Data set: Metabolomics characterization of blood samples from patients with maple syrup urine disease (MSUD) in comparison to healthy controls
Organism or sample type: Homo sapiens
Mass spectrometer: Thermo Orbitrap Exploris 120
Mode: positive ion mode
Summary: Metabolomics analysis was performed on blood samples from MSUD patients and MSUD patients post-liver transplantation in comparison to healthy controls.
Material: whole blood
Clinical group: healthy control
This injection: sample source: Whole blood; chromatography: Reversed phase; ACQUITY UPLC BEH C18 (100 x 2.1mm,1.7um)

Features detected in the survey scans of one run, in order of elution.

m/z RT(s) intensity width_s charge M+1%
239.1643 108 2.0e5 11 - -
258.1700 108 1.7e5 3 - -
375.1550 108 1.3e5 3 - -
361.2369 108 1.1e5 4 - -
214.1802 108 6.6e5 4 - -
439.2093 108 5.4e5 5 - -
414.2851 108 3.5e5 9 - -
334.1860 108 2.1e5 9 - -
253.1799 108 2.1e5 12 - -
412.2694 108 2.0e5 11 - -
422.3263 108 2.0e5 3 - -
414.2486 108 1.9e5 10 - -
300.2897 108 1.9e5 3 - -
420.2591 108 1.9e5 11 - -
444.2590 108 1.6e5 11 - -
229.1438 108 1.6e5 7 - -
84.0809 108 1.6e5 4 - -
460.2901 108 1.5e5 12 - -
362.2537 108 1.4e5 8 - -
321.1671 108 1.4e5 3 - -
355.2115 108 1.3e5 8 - -
486.3062 108 1.2e5 8 - -
372.3108 109 9.8e5 3 - -
257.0573 109 3.0e5 4 - -
430.2799 109 2.4e5 9 - -
407.1830 109 2.2e5 8 - -
447.2346 109 2.0e5 9 - -
345.1444 109 1.9e5 6 - -
274.0839 109 1.8e5 3 - -
390.2486 109 1.7e5 14 - -
243.1591 109 1.5e5 4 - -
312.2170 109 1.4e5 4 - -
474.2699 109 1.3e5 3 - -
419.2032 109 1.2e5 6 - -
284.1857 109 1.1e5 4 - -
400.1964 109 1.0e5 3 - -
343.2955 109 8.3e5 4 1 22
398.3265 109 5.7e5 3 1 26
227.1642 109 3.3e5 5 - -
227.2005 109 2.4e5 5 - -
328.2119 109 1.9e5 10 - -
90.0084 109 1.7e5 2 - -
476.2770 109 3.4e5 4 - -
442.2799 109 2.4e5 9 - -
537.3384 109 2.3e5 5 - -
372.2380 109 2.2e5 9 - -
179.1430 109 1.8e5 13 - -
410.2536 109 1.6e5 8 - -
334.2224 109 1.5e5 7 - -
332.2433 109 1.5e5 6 - -
405.1880 109 1.4e5 7 - -
364.2329 109 1.3e5 2 - -
460.2455 109 1.1e5 2 - -
295.2268 110 1.2e6 11 1 20
478.3110 110 5.3e5 2 2 52
443.2404 110 4.6e5 7 - -
99.0139 110 4.2e5 2 - -
448.3058 110 3.8e5 4 - -
534.2829 110 3.3e5 7 1 43
319.2267 110 2.6e5 6 - -
322.1860 110 2.6e5 4 - -
274.2013 110 1.9e5 9 - -
560.2987 110 1.9e5 11 - -
384.2380 110 1.9e5 11 - -
342.2275 110 1.7e5 9 - -
449.2505 110 1.5e5 11 - -
451.2666 110 1.5e5 5 - -
307.1905 110 1.5e5 7 - -
398.2538 110 1.4e5 11 - -
479.2613 110 1.3e5 4 - -
389.1931 110 1.2e5 3 - -
330.3367 110 1.4e6 3 - -
416.2643 110 3.4e5 9 - -
421.2195 110 3.0e5 9 - -
268.1543 110 2.4e5 4 - -
386.3265 110 2.1e5 3 - -
221.1536 110 1.7e5 11 - -
370.2223 110 1.5e5 8 - -
271.1904 110 1.4e5 4 - -
350.2173 110 1.4e5 3 - -
478.2571 110 1.2e5 2 - -
282.2791 110 1.2e5 3 - -
377.1928 110 1.2e5 4 - -
526.3141 110 7.4e5 14 1 29
536.3350 110 7.3e5 4 - -
405.2847 110 7.1e5 7 1 20
132.1020 110 6.7e5 18 - -
444.2956 110 2.9e5 9 - -
349.2001 110 2.3e5 14 - -
325.2010 110 2.3e5 11 - -
302.1152 110 2.2e5 4 - -
213.1485 110 2.2e5 10 - -
332.3311 110 2.2e5 2 - -
299.1101 110 1.7e5 4 - -
477.2807 110 1.5e5 6 - -
235.1693 110 1.4e5 10 - -
474.3063 110 1.3e5 4 - -
155.9933 110 1.2e5 2 - -
269.2112 110 1.2e5 6 - -
257.1747 110 1.1e5 2 - -
516.2717 110 1.1e5 2 - -
269.1285 110 4.5e5 9 - -
450.3424 110 2.3e5 7 - -
233.1172 110 1.9e5 5 - -
454.2929 110 1.4e5 14 - -
367.1879 110 1.3e5 2 - -
470.3112 110 1.3e5 2 - -
175.1481 110 1.1e5 2 - -
99.0138 111 6.0e5 1 - -
250.1777 111 3.9e5 4 - -
448.3421 111 2.5e5 3 - -
91.5047 111 1.8e5 11 - -
281.2951 111 1.2e5 2 - -
213.6005 111 3.3e5 8 - -
183.9883 111 1.5e5 3 - -
111.5221 111 6.3e5 26 - -
344.2431 111 3.1e5 11 - -
331.3400 111 3.0e5 3 - -
211.1692 111 2.4e5 7 - -
309.2061 111 2.2e5 17 - -
90.0082 111 2.1e5 2 - -
562.3142 111 2.0e5 8 - -
284.3311 111 1.7e5 2 - -
409.2568 111 1.5e5 10 - -
414.3579 111 4.9e5 3 - -
304.2999 111 4.9e5 3 1 29
450.3578 111 3.6e5 3 1 37
500.2768 111 2.7e5 6 1 48
408.2589 111 1.9e5 5 - -
492.2722 111 1.7e5 6 - -
193.1587 111 1.7e5 5 - -
155.9927 111 1.5e5 3 - -
266.1516 111 1.5e5 4 - -
329.1496 111 1.3e5 2 - -
219.1379 111 1.3e5 7 - -
440.2642 111 1.3e5 4 - -
392.2278 111 1.1e5 3 - -
279.0933 112 6.2e5 5 - -
534.3189 112 2.9e5 5 1 42
492.3266 112 2.8e5 2 2 53
467.3481 112 1.2e5 2 - -
261.1096 112 1.0e5 2 - -
118.0864 112 5.9e5 26 - -
194.0812 112 5.3e5 4 - -
359.3713 112 3.6e5 3 - -
116.5243 112 2.2e5 9 - -
273.2537 112 2.1e5 4 - -
458.2750 112 1.6e5 9 - -
550.2336 112 1.5e5 3 - -
203.2005 112 1.4e5 4 - -
233.1536 112 1.2e5 5 - -
479.2471 112 2.2e5 3 - -
300.2169 112 1.4e5 8 - -
323.2218 112 1.1e5 4 - -
97.5145 113 7.1e5 19 - -
195.9934 113 4.8e5 18 - -
452.3735 113 4.3e5 2 - -
538.3508 113 2.7e5 5 - -
221.1172 113 1.4e5 5 - -
416.3006 113 1.4e5 16 - -
339.2165 113 1.3e5 8 - -
329.2322 113 1.3e5 6 - -
432.3108 113 9.2e5 5 1 33
313.2373 113 6.0e5 9 1 21
421.1988 113 3.9e5 5 - -
496.3035 113 3.6e5 5 - -
378.2406 113 3.5e5 3 - -
90.0084 113 3.1e5 5 - -
293.2111 113 3.0e5 10 - -
430.3800 113 2.8e5 2 - -
376.3057 113 2.1e5 7 - -
374.2901 113 1.8e5 12 - -
155.9932 113 1.8e5 5 - -
192.1383 113 1.7e5 6 - -
478.2929 113 1.6e5 4 - -
297.2061 113 1.5e5 7 - -
87.0041 113 1.3e5 2 - -
301.2162 113 1.2e5 3 - -
363.2158 113 1.2e5 4 - -
407.2405 113 5.5e5 7 - -
119.0138 113 5.5e5 18 - -
311.2217 113 3.2e5 11 - -
183.9883 113 2.0e5 2 - -
480.3086 113 1.6e5 14 - -
470.2413 113 1.5e5 5 - -
318.1911 113 1.5e5 3 - -
527.2946 113 1.5e5 9 - -
223.1693 113 1.4e5 14 - -
120.0257 113 1.4e5 4 - -
365.1724 113 1.3e5 5 - -
99.0139 113 7.2e5 3 - -
131.9744 113 4.7e5 18 - -
569.3224 113 4.3e5 9 - -
405.2243 113 4.2e5 11 - -
349.2373 113 4.1e5 9 - -
167.9985 113 3.2e5 18 - -
279.2318 113 1.9e5 9 - -
497.3433 113 1.9e5 14 - -
504.2411 113 1.7e5 5 - -
373.1983 113 1.7e5 5 - -
518.2877 113 1.5e5 7 - -
555.8088 113 1.1e5 2 - -
478.2571 113 1.1e5 2 - -
465.2457 113 1.1e5 2 - -
454.3162 113 1.1e5 3 - -
370.2588 114 5.0e5 6 1 23
369.2037 114 4.7e5 4 - -
414.3001 114 4.6e5 5 1 27
109.5219 114 4.6e5 19 - -
332.2513 114 4.0e5 6 - -
368.2431 114 2.7e5 4 - -
561.3069 114 2.6e5 10 - -
540.3027 114 2.1e5 9 - -
362.2901 114 1.9e5 4 - -
472.3032 114 1.7e5 4 - -
431.2400 114 1.6e5 10 - -
472.3268 114 1.5e5 11 - -
225.1849 114 1.4e5 12 - -
470.3114 114 1.2e5 10 - -
456.2957 114 1.2e5 8 - -
280.0967 114 1.2e5 4 - -
209.1172 114 1.2e5 4 - -
492.2548 114 1.1e5 2 - -
431.3197 114 1.1e5 4 - -
457.2338 114 1.1e5 2 - -
560.8009 114 1.1e5 5 - -
454.3892 114 6.7e5 2 1 26
402.2850 114 3.9e5 7 - -
367.2477 114 3.2e5 6 - -
396.2744 114 2.8e5 10 - -
540.3196 114 2.5e5 10 2 64
389.1724 114 1.8e5 8 - -
385.1676 114 1.7e5 5 - -
367.1881 114 1.3e5 4 - -
375.2146 114 3.4e5 12 - -
398.2900 114 3.3e5 8 - -
423.2144 114 3.3e5 6 - -
98.0138 114 2.6e5 10 - -
112.5198 114 2.5e5 8 - -
555.3069 114 2.2e5 7 - -
464.2416 114 1.8e5 5 2 71
408.2442 114 1.1e5 5 - -
430.3163 114 3.6e5 9 - -
556.3147 114 3.1e5 9 2 75
358.2952 114 2.6e5 10 - -
570.3291 114 2.6e5 7 2 54
426.2853 114 1.9e5 9 - -
494.2877 114 1.6e5 10 - -
441.1885 114 1.6e5 28 - -
539.2945 114 1.4e5 6 - -
285.2060 114 1.1e5 3 - -
393.2038 114 1.1e5 1 - -
330.2639 115 4.5e5 7 - -
372.2744 115 3.6e5 11 - -
391.1882 115 3.1e5 3 - -
539.3119 115 2.3e5 8 2 69
371.3267 115 2.0e5 3 - -
328.2483 115 1.9e5 9 - -
183.9881 115 1.9e5 1 - -
356.2433 115 1.5e5 14 - -
89.0084 115 1.4e5 15 - -
87.0041 115 1.3e5 2 - -
297.1332 115 2.9e5 5 - -
327.0081 115 2.2e5 4 - -
329.0052 115 2.0e5 4 - -
547.3099 115 2.0e5 10 2 63
476.2643 115 1.5e5 3 - -
279.1956 115 1.3e5 6 - -
209.0130 115 1.2e5 7 - -
431.2064 115 3.1e5 3 - -
456.4049 115 2.1e5 2 - -
561.8090 115 2.0e5 9 - -
126.9721 115 2.0e5 21 - -
453.1884 115 1.8e5 8 - -
560.8191 115 1.7e5 9 - -
469.1623 115 1.5e5 2 - -
311.1853 116 3.1e5 4 - -
547.2917 116 2.3e5 8 - -
331.2267 116 1.8e5 7 - -
108.0231 116 1.3e5 11 - -
309.2424 116 1.3e5 1 - -
461.2512 116 1.1e5 5 - -
522.3554 116 1.1e5 4 - -
235.1329 116 8.5e5 4 1 17
568.8167 116 3.1e5 6 - -
567.8772 116 1.6e5 7 - -
555.8085 116 1.6e5 4 - -
540.8033 116 1.4e5 2 - -
131.0351 116 1.4e5 11 - -
581.3226 116 1.4e5 6 - -
767.4353 116 1.4e5 1 - -
410.1781 116 1.4e5 4 - -
546.3201 116 1.1e5 5 - -
561.3251 116 6.5e5 7 - -
425.1490 116 6.1e5 4 1 27
130.5218 116 5.2e5 17 - -
574.8673 116 4.3e5 6 2 65
582.8325 116 3.3e5 5 1 61
553.3099 116 2.4e5 7 2 55
788.5441 116 2.2e5 12 1 46
183.9883 116 2.0e5 1 - -
282.5996 116 1.8e5 4 - -
359.2203 116 1.7e5 9 - -
111.9685 116 1.5e5 15 - -
329.1497 116 1.5e5 5 - -
542.3318 116 1.4e5 5 - -
360.2745 116 1.4e5 7 - -
552.3020 116 1.3e5 8 - -
132.0352 116 1.3e5 7 - -
172.1696 116 1.1e5 3 - -
591.3358 116 1.1e5 4 - -
404.2197 116 8.0e5 4 - -
867.3722 116 6.0e5 4 1 63
496.3399 116 5.2e5 19 - -
262.0864 116 4.8e5 2 2 25
277.2162 116 3.0e5 11 - -
560.3176 116 2.6e5 5 - -
201.1849 116 2.1e5 5 - -
456.1688 116 1.9e5 5 - -
255.1955 116 1.8e5 7 - -
553.3274 116 1.7e5 8 2 60
394.2587 116 1.6e5 5 - -
839.3540 116 1.6e5 3 - -
544.3034 116 1.5e5 3 - -
823.3798 116 1.4e5 3 - -
458.3114 116 1.2e5 12 - -
483.2491 116 1.2e5 4 - -
415.2291 116 1.1e5 2 - -
409.1751 117 6.9e5 4 - -
568.3149 117 5.0e5 9 - -
295.1904 117 4.8e5 4 - -
846.4424 117 4.5e5 4 1 41
241.8838 117 1.5e5 16 - -
119.0845 117 1.4e5 5 - -
547.7931 117 1.2e5 4 2 97
224.9885 117 1.2e5 3 - -
328.9154 117 1.1e5 2 - -
500.3222 117 1.1e5 6 - -
561.8269 117 4.4e5 8 - -
235.0690 117 4.3e5 6 - -
809.5724 117 3.1e5 13 - -
510.2382 117 2.2e5 3 - -
834.5850 117 1.9e5 12 - -
383.8536 117 1.6e5 4 3 56
559.3095 117 1.6e5 6 - -
256.2271 117 1.5e5 5 - -
177.1274 117 1.4e5 5 - -
378.2123 117 1.4e5 7 - -
552.3193 117 1.3e5 4 - -
165.9829 117 1.2e5 14 - -
362.2174 117 1.1e5 5 - -
179.1066 117 8.5e5 4 1 13
433.2545 117 4.6e5 5 - -
569.8244 117 3.3e5 9 - -
583.3381 117 2.9e5 9 - -
575.2766 117 2.4e5 6 - -
300.2533 117 1.9e5 4 - -
406.2431 117 1.6e5 9 - -
84.0809 117 1.5e5 7 - -
526.3764 117 1.4e5 11 - -
482.3604 117 1.4e5 14 - -
650.4398 117 1.3e5 8 - -
256.0839 117 2.4e5 5 - -
94.0452 117 1.8e5 18 - -
135.0805 118 2.2e5 5 - -
442.3164 118 1.2e5 12 - -
408.1831 118 1.2e5 3 - -
430.2802 118 1.2e5 3 - -
808.5688 118 6.3e5 13 - -
582.3305 118 4.6e5 8 - -
368.4250 118 3.3e5 2 - -
515.1364 118 2.2e5 5 - -
235.5706 118 1.6e5 4 - -
590.3277 118 1.6e5 4 - -
749.4243 118 1.4e5 3 - -
562.3332 118 1.2e6 10 2 65
255.5823 118 8.1e5 5 - -
458.2539 118 4.2e5 5 1 34
434.2445 118 3.6e5 4 - -
488.3008 118 2.7e5 6 - -
276.0955 118 2.4e5 5 - -
295.1176 118 2.1e5 4 - -
380.2795 118 2.0e5 9 - -
554.3346 118 1.7e5 10 - -
522.3556 118 1.3e5 5 - -
574.3331 118 1.3e5 8 2 74
387.2935 118 1.1e5 6 - -
589.2923 118 1.1e5 2 - -
281.1383 118 5.4e5 6 1 15
541.3278 118 5.4e5 9 - -
351.1932 118 2.4e5 8 - -
356.2796 118 2.1e5 11 - -
297.2424 118 2.1e5 15 - -
373.2948 118 1.9e5 4 - -
397.2005 118 1.9e5 7 - -
445.2464 118 1.7e5 5 - -
456.3322 118 1.4e5 11 - -
237.1849 118 1.1e5 10 - -
393.2624 118 1.1e5 3 - -
183.1743 118 1.0e5 4 - -
